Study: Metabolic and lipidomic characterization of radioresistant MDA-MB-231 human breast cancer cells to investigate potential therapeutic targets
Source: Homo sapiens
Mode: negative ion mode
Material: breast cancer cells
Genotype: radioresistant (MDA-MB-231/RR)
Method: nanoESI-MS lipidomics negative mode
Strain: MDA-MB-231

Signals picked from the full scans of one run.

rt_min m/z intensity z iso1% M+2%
0.63 637.0 2.8e3 - - -
0.63 539.0 4.9e3 - - -
0.63 581.4 3.8e3 - - -
0.63 774.4 3.7e3 - - -
0.63 593.4 3.7e3 - - -
0.63 508.8 3.6e3 - - -
0.63 614.7 3.1e3 - - -
0.63 1089.7 3.0e3 - - -
0.63 1042.3 2.9e3 - - -
0.63 641.0 2.7e3 - - -
0.63 834.6 4.0e3 - - -
0.63 1063.2 3.0e3 - - -
0.63 810.9 2.8e3 - - -
0.63 789.7 5.8e3 - - -
0.63 887.7 5.8e3 - - -
0.63 861.6 3.3e3 - - -
0.63 837.6 2.9e3 - - -
0.63 548.9 2.8e3 - - -
0.63 758.2 5.2e3 - - -
0.63 550.1 4.7e3 - - -
0.63 630.9 4.5e3 - - -
0.63 538.4 4.4e3 - - -
0.63 835.7 4.3e3 - - -
0.63 819.5 4.2e3 1 63 -
0.63 749.6 4.2e3 - - -
0.63 719.6 4.2e3 - - -
0.63 1014.5 2.7e3 1 74 -
0.64 568.2 6.2e3 1 43 -
0.64 810.0 4.2e3 1 78 -
0.64 865.5 2.9e3 - - -
0.64 746.9 2.8e3 - - -
0.64 559.5 6.1e3 - - -
0.64 577.6 3.6e3 1 53 -
0.64 864.7 3.3e3 - - -
0.64 783.3 3.2e3 - - -
0.64 791.5 2.7e3 - - -
0.64 536.5 6.3e3 - - -
0.64 557.0 5.2e3 - - -
0.64 818.5 4.8e3 - - -
0.64 551.1 4.3e3 - - -
0.64 784.8 4.2e3 - - -
0.64 640.0 4.0e3 - - -
0.64 549.1 3.5e3 - - -
0.64 635.1 3.1e3 - - -
0.64 1042.8 2.8e3 - - -
0.64 622.1 2.6e3 - - -
0.64 612.6 6.0e3 - - -
0.64 567.3 4.6e3 - - -
0.64 631.9 4.1e3 - - -
0.64 749.6 3.6e3 - - -
0.64 1065.9 3.5e3 - - -
0.64 510.2 3.1e3 - - -
0.64 507.1 2.7e3 - - -
0.64 1058.4 2.7e3 - - -
0.64 561.7 6.4e3 - - -
0.64 595.8 4.5e3 - - -
0.64 511.1 4.2e3 - - -
0.64 776.6 3.5e3 - - -
0.64 793.6 2.8e3 - - -
0.65 595.2 5.9e3 - - -
0.65 593.3 4.1e3 - - -
0.65 632.4 3.9e3 - - -
0.65 1068.0 3.7e3 - - -
0.65 599.5 3.4e3 - - -
0.65 605.1 3.3e3 - - -
0.65 889.7 2.6e3 - - -
0.65 538.1 5.6e3 - - -
0.65 748.7 5.5e3 - - -
0.65 578.1 5.1e3 - - -
0.65 1040.4 4.3e3 - - -
0.65 632.8 4.2e3 - - -
0.65 591.2 3.9e3 - - -
0.65 642.1 3.0e3 - - -
0.65 634.7 2.8e3 - - -
0.65 560.7 6.5e3 - - -
0.65 587.9 5.7e3 - - -
0.65 1070.5 3.4e3 - - -
0.65 757.5 3.2e3 - - -
0.65 589.6 3.1e3 - - -
0.65 693.6 3.0e3 - - -
0.65 1091.0 2.7e3 - - -
0.66 607.1 5.8e3 - - -
0.66 762.4 3.8e3 1 52 -
0.66 618.1 3.2e3 - - -
0.66 864.6 2.8e3 - - -
0.66 536.1 6.9e3 - - -
0.66 509.2 5.2e3 - - -
0.66 640.4 3.1e3 - - -
0.66 764.6 3.1e3 1 49 -
0.66 812.5 2.9e3 1 80 -
0.66 599.2 2.7e3 - - -
0.66 583.4 5.8e3 - - -
0.66 790.6 5.2e3 1 66 -
0.66 774.4 4.4e3 - - -
0.66 790.1 3.6e3 1 68 -
0.66 590.5 3.5e3 - - -
0.66 552.1 3.4e3 - - -
0.66 597.8 3.2e3 - - -
0.66 552.1 3.9e3 - - -
0.66 883.6 3.4e3 1 60 -
0.66 1062.9 3.2e3 - - -
0.66 588.6 3.1e3 - - -
0.66 1086.7 2.7e3 1 106 -
0.66 592.1 5.7e3 - - -
0.66 807.0 5.5e3 - - -
0.66 576.3 3.6e3 - - -
0.66 600.3 3.4e3 - - -
0.66 616.6 3.3e3 - - -
0.66 634.8 3.0e3 - - -
0.66 614.7 2.9e3 - - -
0.66 1068.2 2.7e3 - - -
0.67 758.1 4.8e3 - - -
0.67 776.4 3.2e3 - - -
0.67 578.1 5.8e3 - - -
0.67 567.2 5.1e3 - - -
0.67 762.3 3.6e3 - - -
0.67 556.3 3.1e3 - - -
0.67 534.3 4.6e3 - - -
0.67 615.5 4.1e3 - - -
0.67 605.9 3.7e3 - - -
0.67 721.6 3.7e3 - - -
0.67 540.1 3.4e3 - - -
0.67 595.0 6.0e3 - - -
0.67 863.6 5.9e3 - - -
0.67 808.6 4.9e3 - - -
0.67 606.2 4.6e3 - - -
0.67 590.1 4.4e3 - - -
0.67 775.7 3.5e3 - - -
0.67 744.6 2.9e3 - - -
0.67 716.6 2.7e3 - - -
0.68 790.4 4.8e3 - - -
0.68 578.3 4.2e3 - - -
0.68 792.4 3.0e3 1 55 -
0.68 1037.3 2.9e3 - - -
0.68 761.5 6.2e3 - - -
0.68 557.0 5.2e3 - - -
0.68 568.2 5.2e3 - - -
0.68 719.6 4.6e3 - - -
0.68 631.2 4.4e3 - - -
0.68 1040.7 4.3e3 - - -
0.68 632.9 4.1e3 - - -
0.68 883.7 3.4e3 1 80 -
0.68 766.5 3.2e3 - - -
0.68 1086.5 3.2e3 - - -
0.68 559.3 6.8e3 - - -
0.68 606.9 6.7e3 - - -
0.68 1038.5 3.3e3 - - -
0.68 744.6 3.3e3 - - -
0.68 605.9 3.1e3 - - -
0.68 745.6 2.7e3 - - -
0.68 592.2 5.4e3 - - -
0.68 758.1 4.8e3 - - -
0.68 835.5 4.6e3 1 78 -
0.68 805.4 4.3e3 - - -
0.68 764.6 3.3e3 - - -
0.68 540.0 3.3e3 - - -
0.68 510.3 3.0e3 - - -
0.68 1060.1 2.8e3 - - -
0.68 1037.4 2.8e3 - - -
0.69 807.0 6.9e3 - - -
0.69 784.2 5.7e3 - - -
0.69 775.6 4.6e3 1 72 -
0.69 722.7 4.1e3 - - -
0.69 861.7 3.2e3 - - -
0.69 1067.9 3.2e3 - - -
0.69 751.6 3.2e3 - - -
0.69 831.1 3.1e3 - - -
0.69 1040.4 3.0e3 - - -
0.69 626.4 2.7e3 - - -
0.69 806.9 4.5e3 - - -
0.69 567.5 3.8e3 - - -
0.69 722.5 3.5e3 - - -
0.69 579.4 3.3e3 - - -
0.69 634.0 3.0e3 - - -
0.69 1035.5 3.0e3 - - -
0.69 597.3 4.1e3 - - -
0.69 640.0 3.9e3 - - -
0.69 593.2 3.0e3 - - -
0.69 746.5 3.0e3 - - -
0.69 632.9 4.1e3 - - -
0.69 593.1 3.1e3 - - -
0.69 791.7 2.7e3 - - -
0.69 534.6 6.0e3 - - -
0.69 863.6 5.6e3 1 48 -
0.69 551.2 3.9e3 - - -
0.69 533.1 3.2e3 - - -
0.69 1065.1 3.0e3 - - -
0.69 746.7 3.0e3 - - -
0.69 865.6 2.8e3 - - -
0.70 606.9 5.9e3 - - -
0.70 626.1 3.4e3 - - -
0.70 656.2 3.3e3 - - -
0.70 723.5 2.9e3 - - -
0.70 596.3 6.7e3 - - -
0.70 511.1 4.2e3 - - -
0.70 617.2 3.8e3 - - -
0.70 832.5 3.8e3 - - -
0.70 508.7 3.0e3 - - -
0.70 1069.3 3.0e3 - - -
0.70 866.5 2.8e3 - - -
0.70 609.4 6.8e3 - - -
0.70 888.6 4.2e3 - - -
0.70 750.5 4.8e3 - - -
0.70 1066.9 3.8e3 - - -
0.70 577.6 3.4e3 - - -
0.70 552.4 3.0e3 - - -
0.70 1014.5 2.7e3 - - -
0.70 775.4 2.7e3 - - -
0.70 615.9 6.4e3 - - -
0.70 558.7 6.1e3 - - -
0.70 819.5 4.4e3 1 65 -
0.70 757.6 3.8e3 - - -
0.70 1012.6 3.3e3 - - -
0.70 1038.2 3.1e3 - - -
0.70 550.6 2.9e3 - - -
0.71 805.5 5.5e3 - - -
0.71 581.8 3.9e3 - - -
0.71 592.6 2.7e3 - - -
0.71 551.6 2.7e3 - - -
0.71 844.5 2.7e3 - - -
0.71 595.1 5.5e3 - - -
0.71 818.5 5.2e3 - - -
0.71 578.1 5.1e3 - - -
0.71 566.8 4.2e3 - - -
0.71 510.8 3.8e3 - - -
0.71 764.6 3.1e3 - - -
0.71 550.9 3.0e3 - - -
0.71 1061.8 2.7e3 - - -
0.71 831.7 3.5e3 - - -
0.71 588.4 3.5e3 - - -
0.71 1060.4 2.7e3 - - -
0.71 611.9 5.1e3 - - -
0.71 834.4 4.6e3 - - -
0.71 1067.3 4.5e3 - - -
0.71 642.0 4.2e3 - - -
0.71 567.7 3.9e3 - - -
0.71 569.3 3.0e3 - - -
0.72 559.1 6.8e3 - - -
0.72 592.3 6.0e3 - - -
0.72 759.6 5.3e3 - - -
0.72 581.0 3.9e3 - - -
0.72 1040.2 3.6e3 - - -
0.72 1064.5 3.6e3 - - -
0.72 766.6 3.5e3 - - -
0.72 633.9 3.0e3 - - -
0.72 1068.7 2.9e3 1 89 -
0.72 560.7 6.2e3 - - -
0.72 835.6 4.5e3 - - -
0.72 589.1 4.0e3 - - -
0.72 635.2 3.1e3 1 63 -
0.72 1042.5 3.1e3 - - -
0.72 604.9 2.8e3 - - -
0.72 639.3 2.7e3 - - -
0.72 613.0 4.8e3 - - -
0.72 810.0 4.3e3 - - -
0.72 579.1 3.8e3 - - -
0.72 834.9 3.1e3 - - -
0.72 1063.4 2.7e3 - - -
0.72 511.6 2.6e3 - - -
0.72 789.7 6.5e3 - - -
0.72 588.0 5.9e3 - - -
0.72 607.9 5.8e3 - - -
0.72 748.6 5.7e3 - - -
0.72 556.6 4.7e3 - - -
0.72 777.5 2.9e3 - - -
0.72 765.6 2.7e3 - - -
0.72 598.4 3.3e3 - - -
0.72 1041.1 2.8e3 - - -
0.72 636.0 2.7e3 - - -
0.72 644.1 2.7e3 - - -
0.73 539.3 5.9e3 - - -
0.73 609.6 5.8e3 - - -
0.73 580.2 4.8e3 - - -
0.73 1066.3 4.2e3 - - -
0.73 511.1 4.1e3 - - -
0.73 550.1 3.9e3 - - -
0.73 774.5 3.5e3 - - -
0.73 599.6 3.5e3 - - -
0.73 1039.4 2.8e3 - - -
0.73 608.3 6.7e3 - - -
0.73 790.4 6.0e3 - - -
0.73 614.3 4.8e3 - - -
0.73 809.4 4.6e3 - - -
0.73 597.1 3.8e3 - - -
0.73 640.2 3.7e3 - - -
0.73 1068.5 3.6e3 1 50 -
0.73 593.6 4.9e3 - - -
0.73 888.7 4.1e3 - - -
0.73 861.5 3.8e3 - - -
0.73 750.7 3.8e3 - - -
0.73 1065.9 3.4e3 - - -
0.73 721.6 3.4e3 - - -
0.73 832.2 3.2e3 - - -
0.73 1013.7 2.7e3 - - -
0.73 818.4 5.0e3 1 71 -
0.73 568.3 4.5e3 - - -
0.73 580.6 3.3e3 - - -
0.73 1062.7 3.2e3 1 97 -
0.73 805.0 2.9e3 - - -
0.73 1066.8 4.8e3 - - -
0.73 719.6 4.1e3 1 57 -
0.73 1088.5 3.3e3 - - -
0.73 1062.5 3.3e3 1 95 -
0.73 838.5 3.2e3 1 63 -
0.74 606.2 4.4e3 - - -
0.74 749.6 4.3e3 - - -
0.74 590.3 3.7e3 - - -
0.74 635.0 3.2e3 - - -
0.74 745.6 3.1e3 - - -
0.74 578.7 2.8e3 - - -
0.74 639.7 2.7e3 - - -
0.74 789.5 6.8e3 1 56 -
0.74 589.2 3.7e3 - - -
0.74 834.0 3.2e3 - - -
0.74 1065.5 4.2e3 - - -
0.74 792.5 3.0e3 - - -
0.74 716.6 2.9e3 - - -
0.74 693.5 2.8e3 - - -
0.74 613.1 6.1e3 - - -
0.74 567.1 6.1e3 - - -
0.74 576.1 4.3e3 - - -
0.74 1056.6 2.8e3 - - -
0.75 536.3 6.4e3 - - -
0.75 810.7 3.4e3 - - -
0.75 1060.7 3.4e3 - - -
0.75 534.0 3.1e3 - - -
0.75 509.1 5.9e3 - - -
0.75 718.4 4.6e3 - - -
0.75 776.6 3.1e3 - - -
0.75 863.4 2.9e3 - - -
0.75 759.8 6.1e3 - - -
0.75 595.2 6.0e3 - - -
0.75 810.2 4.0e3 - - -
0.75 883.6 4.0e3 1 57 -
0.75 534.3 3.5e3 - - -
0.75 757.7 3.4e3 - - -
0.75 748.6 6.2e3 - - -
0.75 863.8 4.2e3 - - -
0.75 632.1 4.1e3 - - -
0.75 759.3 4.1e3 - - -
0.75 790.1 3.6e3 - - -
0.75 1064.1 3.6e3 - - -
0.75 615.1 3.5e3 - - -
0.75 577.2 3.2e3 - - -
0.75 862.5 2.9e3 - - -
0.75 578.1 6.3e3 - - -
0.75 538.9 5.8e3 - - -
0.75 790.4 5.5e3 - - -
0.75 631.1 4.5e3 - - -
0.75 632.6 4.5e3 - - -
0.75 719.7 3.8e3 - - -
0.76 581.1 4.0e3 - - -
0.76 805.2 3.8e3 - - -
0.76 540.1 3.6e3 - - -
0.76 1064.3 3.5e3 - - -
0.76 1012.5 3.4e3 - - -
0.76 630.3 3.4e3 - - -
0.76 1091.8 3.0e3 1 76 -
0.76 773.6 3.0e3 - - -
0.76 811.0 2.6e3 - - -
0.76 607.8 5.0e3 - - -
0.76 818.5 4.3e3 - - -
0.76 590.1 4.3e3 - - -
0.76 861.7 3.4e3 - - -
0.76 509.7 3.1e3 - - -
0.76 1088.6 3.1e3 - - -
0.76 616.3 5.5e3 - - -
0.76 1066.5 3.7e3 - - -
0.76 838.6 3.6e3 - - -
0.76 1068.4 3.2e3 - - -
0.76 776.6 3.2e3 - - -
0.76 590.7 2.9e3 - - -
0.76 608.1 5.9e3 - - -
0.76 580.3 5.0e3 - - -
0.76 613.2 5.0e3 - - -
0.76 775.7 3.9e3 - - -
0.76 888.6 3.6e3 1 59 -
0.76 777.5 2.7e3 - - -
0.76 595.9 5.3e3 - - -
0.76 805.7 4.2e3 - - -
0.76 749.6 4.0e3 - - -
0.76 833.8 3.8e3 - - -
0.76 1088.6 3.4e3 - - -
0.76 600.3 3.1e3 - - -
0.76 509.4 3.1e3 - - -
0.76 549.3 2.9e3 - - -
0.76 1086.9 2.7e3 - - -
0.77 612.2 6.4e3 - - -
0.77 719.6 4.0e3 - - -
0.77 787.6 7.0e3 - - -
0.77 613.9 4.3e3 - - -
0.77 575.9 3.9e3 - - -
0.77 1066.5 3.6e3 - - -
0.77 864.7 3.4e3 - - -
0.77 1085.3 2.9e3 - - -
0.77 549.1 2.7e3 - - -
0.77 835.5 5.5e3 - - -
0.77 783.9 4.6e3 - - -
0.77 588.3 4.3e3 - - -
0.77 616.9 4.2e3 - - -
